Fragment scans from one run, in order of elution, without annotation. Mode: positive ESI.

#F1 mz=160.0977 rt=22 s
mass/charge rel. int.
=======================
114.088     10
123.081     8
141.955     13
160.100     100

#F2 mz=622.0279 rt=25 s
mass/charge rel. int.
=======================
85.055      8
198.969     8
214.967     10
227.933     8
230.006     8
296.966     8
371.968     8
409.072     8
414.003     9
424.998     10
467.077     10
477.996     11
539.990     10
622.027     100

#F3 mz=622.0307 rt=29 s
mass/charge rel. int.
=======================
179.023     4
204.943     5
247.939     4
267.943     10
287.947     7
310.170     4
328.999     4
331.072     5
406.943     5
516.442     5
540.007     4
552.893     4
558.009     6
622.031     100

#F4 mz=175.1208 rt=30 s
mass/charge rel. int.
=======================
116.071     13
123.012     6
130.052     7
133.026     8
139.076     6
144.016     7
151.017     6
156.016     6
157.028     6
160.019     6
160.097     6
166.090     6
166.972     6
175.120     100

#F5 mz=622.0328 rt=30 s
mass/charge rel. int.
=======================
177.054     6
186.943     6
221.936     8
223.906     4
243.945     4
248.916     5
269.944     10
290.923     4
352.932     5
413.973     6
455.996     6
519.983     5
540.005     11
622.031     100

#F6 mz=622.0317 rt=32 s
mass/charge rel. int.
=======================
208.016     6
219.944     5
223.945     5
232.919     5
245.939     6
274.935     5
287.932     6
301.927     5
331.953     7
351.994     5
367.977     5
540.005     11
558.021     13
622.031     100

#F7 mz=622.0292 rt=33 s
mass/charge rel. int.
=======================
164.925     8
209.865     8
246.928     8
247.934     24
269.935     9
285.958     9
289.928     8
295.068     11
329.964     9
455.986     16
540.007     31
541.017     12
558.029     13
622.028     100

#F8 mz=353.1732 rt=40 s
mass/charge rel. int.
=======================
127.039     6
147.066     6
148.067     8
160.077     29
162.974     5
177.054     7
191.125     10
214.064     6
305.996     5
310.132     20
313.016     5
315.131     6
322.133     43
353.174     100

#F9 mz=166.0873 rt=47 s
mass/charge rel. int.
=======================
101.996     6
104.058     4
114.010     6
120.083     100
121.085     6
125.972     5
131.050     8
133.051     6
143.012     4
143.999     6
149.062     8
150.091     3
158.997     4
166.088     57

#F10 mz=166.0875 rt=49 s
mass/charge rel. int.
=======================
84.955      5
97.069      5
102.971     5
103.061     5
109.028     5
120.082     100
121.084     15
125.031     4
128.028     3
143.009     5
148.077     4
149.954     4
150.098     8
166.087     50

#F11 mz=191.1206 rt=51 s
mass/charge rel. int.
=======================
101.024     8
105.965     11
106.966     9
121.965     13
126.968     10
148.077     13
154.937     10
160.078     100
161.084     11
164.076     10
169.962     14
171.033     11
171.057     10
191.118     18

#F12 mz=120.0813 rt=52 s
mass/charge rel. int.
=======================
103.055     13
120.081     100

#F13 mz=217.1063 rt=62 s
mass/charge rel. int.
=======================
105.035     22
160.976     7
168.045     7
173.060     9
173.136     7
174.994     8
175.049     10
178.023     15
192.998     9
195.047     10
196.051     7
206.952     7
209.147     9
217.107     100

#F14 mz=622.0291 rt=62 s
mass/charge rel. int.
=======================
105.035     8
161.065     6
192.984     8
246.923     11
263.936     6
287.951     6
290.928     6
339.062     6
413.985     12
426.404     8
451.024     7
498.834     7
540.014     21
622.033     100

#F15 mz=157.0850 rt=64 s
mass/charge rel. int.
=======================
110.105     12
129.099     6
132.959     8
136.932     7
140.961     8
142.964     4
157.084     100

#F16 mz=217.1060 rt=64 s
mass/charge rel. int.
=======================
105.031     5
137.019     6
156.983     8
158.986     5
159.002     5
174.993     8
217.106     100

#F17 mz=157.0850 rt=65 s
mass/charge rel. int.
=======================
117.934     6
125.000     11
125.078     4
139.082     6
157.085     100

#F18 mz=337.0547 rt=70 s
mass/charge rel. int.
=======================
107.041     7
107.952     9
127.041     9
144.087     8
161.093     6
163.041     7
207.215     5
229.056     7
229.133     5
235.113     9
268.072     10
274.112     5
281.086     7
337.056     100

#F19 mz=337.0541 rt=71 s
mass/charge rel. int.
=======================
76.030      7
85.027      7
139.075     6
146.975     6
185.961     6
232.127     9
234.079     10
257.127     6
268.085     10
273.964     10
276.172     7
281.884     7
319.051     14
337.053     100

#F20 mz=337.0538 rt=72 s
mass/charge rel. int.
=======================
99.044      2
135.044     2
163.062     4
177.054     2
185.099     2
189.005     3
195.132     2
220.018     2
231.112     2
290.113     3
301.107     2
319.045     4
335.122     2
337.055     100

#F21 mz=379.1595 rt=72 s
mass/charge rel. int.
=======================
105.036     8
129.057     12
158.097     11
159.015     8
161.048     9
173.130     14
177.049     10
205.029     9
290.123     9
299.105     15
326.235     8
332.050     11
359.041     9
379.159     100

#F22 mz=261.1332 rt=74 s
mass/charge rel. int.
=======================
97.064      4
143.108     5
146.063     8
148.954     6
176.096     7
178.978     7
189.097     9
196.058     8
203.074     10
219.044     5
242.100     7
243.137     4
261.134     100

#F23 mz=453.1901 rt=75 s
mass/charge rel. int.
=======================
82.074      6
99.049      5
154.052     7
160.078     14
161.041     7
164.074     4
174.970     4
202.082     5
205.135     10
233.129     6
253.995     4
410.213     5
451.182     9
453.193     100

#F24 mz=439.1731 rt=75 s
mass/charge rel. int.
=======================
127.040     6
143.073     6
148.078     17
160.077     55
161.080     9
172.077     5
176.074     6
202.090     13
233.060     6
275.113     7
395.183     7
396.135     5
437.169     9
439.173     100

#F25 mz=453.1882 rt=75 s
mass/charge rel. int.
=======================
131.075     6
146.057     6
159.068     10
160.077     46
161.075     8
188.097     7
202.091     7
205.134     5
206.139     15
238.058     7
251.999     9
331.024     5
364.986     5
453.188     100

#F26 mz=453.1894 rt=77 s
mass/charge rel. int.
=======================
85.034      2
97.032      3
147.047     4
160.077     37
161.077     2
177.056     2
186.091     2
202.089     7
205.139     8
206.137     2
252.114     2
314.120     2
409.202     3
453.188     100

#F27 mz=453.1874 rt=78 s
mass/charge rel. int.
=======================
130.059     3
160.075     27
174.099     2
202.057     2
202.086     8
205.133     5
323.085     2
364.143     3
390.120     2
409.135     2
409.193     2
410.218     3
451.158     2
453.189     100

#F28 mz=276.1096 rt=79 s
mass/charge rel. int.
=======================
84.051      6
102.092     14
129.017     6
144.103     100
146.051     6
151.095     7
161.091     6
172.095     9
173.104     5
187.116     7
190.109     33
198.077     6
248.997     8
276.109     36

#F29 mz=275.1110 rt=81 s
mass/charge rel. int.
=======================
105.034     3
137.043     3
137.061     3
144.102     20
172.099     5
217.103     3
219.031     2
228.059     3
229.032     3
239.026     3
256.098     3
258.036     4
265.130     4
275.112     100

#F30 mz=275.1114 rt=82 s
mass/charge rel. int.
=======================
83.049      23
121.067     9
131.054     11
144.103     18
145.028     7
148.111     7
166.090     6
172.107     12
216.090     6
217.106     9
255.162     5
257.751     7
259.102     8
275.111     100

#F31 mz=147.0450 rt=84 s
mass/charge rel. int.
=======================
119.054     10
121.966     6
122.974     4
123.965     40
130.961     6
131.946     9
133.962     15
134.040     6
147.046     100

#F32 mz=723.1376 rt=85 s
mass/charge rel. int.
=======================
105.033     5
134.038     5
136.077     5
145.029     16
177.056     50
178.062     5
188.975     5
199.038     29
233.031     30
319.072     5
337.056     34
409.076     100
410.088     6
411.083     14

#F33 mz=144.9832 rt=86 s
mass/charge rel. int.
=======================
117.032     9
119.048     6
121.913     8
121.967     100
123.964     9
131.023     4
131.962     39
133.961     8
144.987     56

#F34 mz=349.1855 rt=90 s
mass/charge rel. int.
=======================
83.093      4
101.093     4
117.036     7
145.029     16
149.061     7
151.117     4
158.092     5
175.118     5
177.056     28
181.105     4
225.151     4
259.108     5
347.223     4
349.185     100

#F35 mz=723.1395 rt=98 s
mass/charge rel. int.
=======================
177.056     52
199.034     20
233.030     21
242.993     9
259.116     42
266.997     9
291.057     9
337.057     43
406.168     43
409.077     100
410.084     25
410.981     13
520.118     9
563.104     10

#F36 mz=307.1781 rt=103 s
mass/charge rel. int.
=======================
114.099     11
115.084     10
127.039     17
145.029     39
149.062     8
169.116     5
174.971     8
177.055     89
178.063     17
231.051     6
266.990     6
285.002     6
290.153     13
307.180     100

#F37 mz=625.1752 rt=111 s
mass/charge rel. int.
=======================
325.067     25
337.063     57
355.081     66
367.080     40
409.095     41
439.105     38
469.110     46
487.129     56
505.130     27
589.159     32
607.168     46
608.174     27
622.026     100
625.181     77

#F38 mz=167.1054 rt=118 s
mass/charge rel. int.
=======================
84.961      10
102.969     7
125.088     6
139.053     8
143.012     8
144.001     15
148.089     6
149.098     9
167.106     100

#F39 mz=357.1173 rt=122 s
mass/charge rel. int.
=======================
149.036     11
156.983     5
168.067     6
195.135     7
224.096     6
226.058     6
289.059     18
290.057     6
313.128     11
314.124     10
326.069     6
341.224     39
355.183     6
357.116     100

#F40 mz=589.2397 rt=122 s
mass/charge rel. int.
=======================
146.059     4
158.054     4
175.040     10
176.072     6
189.098     4
207.070     31
208.070     7
221.128     21
236.104     4
258.060     5
369.113     4
444.161     5
587.275     5
589.241     100

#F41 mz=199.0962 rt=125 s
mass/charge rel. int.
=======================
128.951     11
137.131     9
153.060     11
157.990     16
158.958     9
165.093     8
181.105     11
181.127     10
199.100     100

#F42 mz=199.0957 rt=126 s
mass/charge rel. int.
=======================
117.930     10
153.095     5
158.003     9
159.966     7
176.962     7
177.955     9
195.959     7
199.097     100

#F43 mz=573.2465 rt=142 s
mass/charge rel. int.
=======================
160.042     5
160.077     13
175.041     5
177.056     5
205.090     7
205.134     7
207.068     8
208.066     8
232.116     5
366.127     5
369.144     5
570.314     12
571.311     6
573.243     100

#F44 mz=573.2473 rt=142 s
mass/charge rel. int.
=======================
146.059     2
160.076     11
167.069     4
175.039     5
184.076     3
205.087     2
207.067     14
324.126     4
338.137     2
366.139     8
367.142     2
570.321     8
571.310     3
573.246     100

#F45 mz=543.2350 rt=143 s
mass/charge rel. int.
=======================
145.029     12
160.072     7
175.082     8
176.074     7
206.140     9
243.136     8
249.064     7
266.110     7
317.110     8
397.240     7
430.179     7
474.085     7
540.274     8
543.234     100

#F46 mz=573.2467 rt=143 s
mass/charge rel. int.
=======================
160.077     10
167.066     3
175.040     9
176.050     3
177.048     4
207.065     13
208.072     4
219.072     3
338.138     3
366.133     7
569.319     3
570.321     27
571.333     6
573.247     100

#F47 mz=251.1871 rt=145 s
mass/charge rel. int.
=======================
81.061      7
117.091     80
135.108     15
136.111     13
146.049     15
166.080     10
175.132     39
187.087     13
188.974     10
193.137     15
220.096     9
229.100     7
233.158     11
251.189     100

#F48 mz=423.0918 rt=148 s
mass/charge rel. int.
=======================
79.056      4
169.059     4
175.035     8
185.044     4
201.057     5
227.057     6
271.063     6
303.132     4
319.073     5
337.097     7
347.077     5
379.104     29
380.112     5
423.094     100

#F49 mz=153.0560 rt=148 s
mass/charge rel. int.
=======================
121.030     100
121.559     10
125.039     9
153.057     47

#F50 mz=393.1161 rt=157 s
mass/charge rel. int.
=======================
132.104     11
143.050     16
167.136     17
229.026     13
233.114     16
253.088     12
277.094     11
283.793     17
307.133     11
349.132     33
351.149     36
391.070     10
391.209     17
393.114     100

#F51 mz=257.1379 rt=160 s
mass/charge rel. int.
=======================
95.085      3
103.991     4
131.005     3
151.106     4
171.025     3
173.018     4
188.012     4
205.129     3
210.206     4
228.042     4
255.122     10
257.138     100

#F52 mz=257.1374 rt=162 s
mass/charge rel. int.
=======================
93.071      10
153.028     16
153.130     11
158.997     11
196.033     9
198.113     11
203.020     8
205.195     6
237.774     5
257.140     100

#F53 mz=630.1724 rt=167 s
mass/charge rel. int.
=======================
85.030      12
129.056     12
153.021     11
177.054     26
303.091     100
304.088     19
341.034     12
359.042     16
377.057     20
395.069     15
449.144     14
465.143     25
476.119     52
630.176     28

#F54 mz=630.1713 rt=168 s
mass/charge rel. int.
=======================
153.015     19
177.053     11
195.028     14
301.073     55
303.084     100
304.093     13
359.046     16
401.100     12
431.133     12
465.140     31
476.127     15
485.063     13
499.152     12
630.178     25

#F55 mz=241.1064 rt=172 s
mass/charge rel. int.
=======================
111.080     3
118.998     3
167.139     3
182.125     2
201.974     3
220.099     3
231.075     2
239.081     3
241.106     100

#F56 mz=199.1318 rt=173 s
mass/charge rel. int.
=======================
123.082     9
123.969     13
127.080     10
176.019     5
199.132     100

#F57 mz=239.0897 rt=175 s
mass/charge rel. int.
=======================
83.040      6
136.135     6
179.114     6
239.092     100

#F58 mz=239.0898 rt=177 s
mass/charge rel. int.
=======================
100.083     6
150.098     7
176.152     5
180.982     4
239.092     100

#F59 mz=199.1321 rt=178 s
mass/charge rel. int.
=======================
109.103     14
121.063     5
122.105     8
144.983     5
156.144     9
163.152     9
181.127     7
183.151     3
199.132     100

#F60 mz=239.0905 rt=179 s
mass/charge rel. int.
=======================
87.082      19
123.040     7
177.143     8
195.054     8
221.181     4
239.090     100

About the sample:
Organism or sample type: Citrus sinensis
Mass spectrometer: maXis 4G
Preparation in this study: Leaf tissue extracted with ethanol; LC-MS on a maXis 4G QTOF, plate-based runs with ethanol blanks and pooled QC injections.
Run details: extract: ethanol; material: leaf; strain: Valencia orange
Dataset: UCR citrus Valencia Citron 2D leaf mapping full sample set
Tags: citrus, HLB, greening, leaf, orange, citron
